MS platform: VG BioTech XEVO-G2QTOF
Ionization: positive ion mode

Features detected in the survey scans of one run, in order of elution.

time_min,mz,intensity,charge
7.99,151.037,1.6e2,-
7.99,163.039,2.6e2,-
7.99,195.992,1.8e2,-
7.99,149.930,1.4e2,-
7.99,281.251,2.7e2,-
7.99,113.017,2.1e2,-
7.99,251.202,1.7e2,-
8.00,130.049,1.7e2,-
8.00,251.140,1.4e2,-
8.01,110.018,2.8e2,-
8.01,142.123,2.8e2,-
8.04,110.020,2.9e2,-
8.04,131.531,1.9e2,-
8.04,89.506,1.7e2,-
8.04,94.044,1.4e2,-
8.04,188.952,1.3e2,-
8.04,223.989,1.1e2,-
8.04,148.061,2.2e2,-
8.04,141.982,1.7e2,-
8.04,147.931,1.4e2,-
8.05,130.050,2.1e2,-
8.05,211.171,1.7e2,-
8.06,295.223,1.8e2,-
8.06,89.507,1.1e2,-
8.06,135.116,1.1e2,-
8.07,130.007,1.1e2,-
8.07,223.988,2.0e2,-
8.07,182.962,2.0e2,-
8.07,131.535,1.9e2,-
8.07,171.151,1.3e2,-
8.08,281.246,2.5e2,-
8.08,112.519,2.3e2,-
8.08,182.985,1.5e2,-
8.08,171.146,1.1e2,-
8.09,251.199,1.6e2,-
8.09,186.979,2.3e2,-
8.09,491.247,2.2e2,-
8.09,147.933,1.6e2,-
8.09,169.982,1.2e2,-
8.09,295.230,1.2e2,-
8.09,251.139,1.2e2,-
8.09,269.216,1.1e2,-
8.10,163.044,1.6e2,-
8.10,492.253,1.1e2,-
8.11,182.965,1.1e2,-
8.11,281.249,2.7e2,-
8.12,182.986,1.2e2,-
8.12,153.126,1.4e2,-
8.12,147.928,1.3e2,-
8.12,171.138,1.2e2,-
8.12,130.963,1.2e2,-
8.12,547.213,1.1e2,-
8.13,295.227,1.6e2,-
8.13,165.983,1.3e2,-
8.13,186.952,1.1e2,-
8.13,431.217,2.7e2,-
8.14,279.233,1.4e2,-
8.14,130.049,1.4e2,-
8.14,131.530,1.4e2,-
8.14,199.168,1.1e2,-
8.15,182.963,1.1e2,-
8.16,163.038,2.6e2,-
8.16,128.950,1.5e2,-
8.16,297.242,1.3e2,-
8.16,295.218,1.1e2,-
8.17,171.150,1.6e2,-
8.17,223.994,1.1e2,-
8.17,148.059,1.5e2,-
8.17,223.982,1.5e2,-
8.17,171.147,1.5e2,-
8.17,325.181,1.1e2,-
8.18,102.033,1.8e2,-
8.18,449.113,1.2e2,-
8.18,199.171,1.4e2,-
8.18,128.951,1.3e2,-
8.19,279.229,1.3e2,-
8.19,195.990,1.4e2,-
8.21,113.016,3.4e2,-
8.22,186.980,2.2e2,-
8.22,227.201,1.6e2,-
8.23,281.247,3.6e2,-
8.23,139.986,2.9e2,-
8.23,130.051,1.5e2,-
8.24,188.957,2.1e2,-
8.24,156.990,1.7e2,-
8.24,99.511,1.3e2,-
8.24,167.143,1.3e2,-
8.24,149.927,1.3e2,-
8.25,181.122,1.2e2,-
8.25,199.167,1.1e2,-
8.25,140.995,1.6e2,-
8.25,94.043,1.3e2,-
8.25,449.114,1.3e2,-
8.25,112.520,1.9e2,-
8.25,295.233,1.6e2,-
8.25,186.956,1.3e2,-
8.26,295.223,1.9e2,-
8.26,158.001,1.2e2,-
8.26,269.210,1.2e2,-
8.27,211.167,1.2e2,-
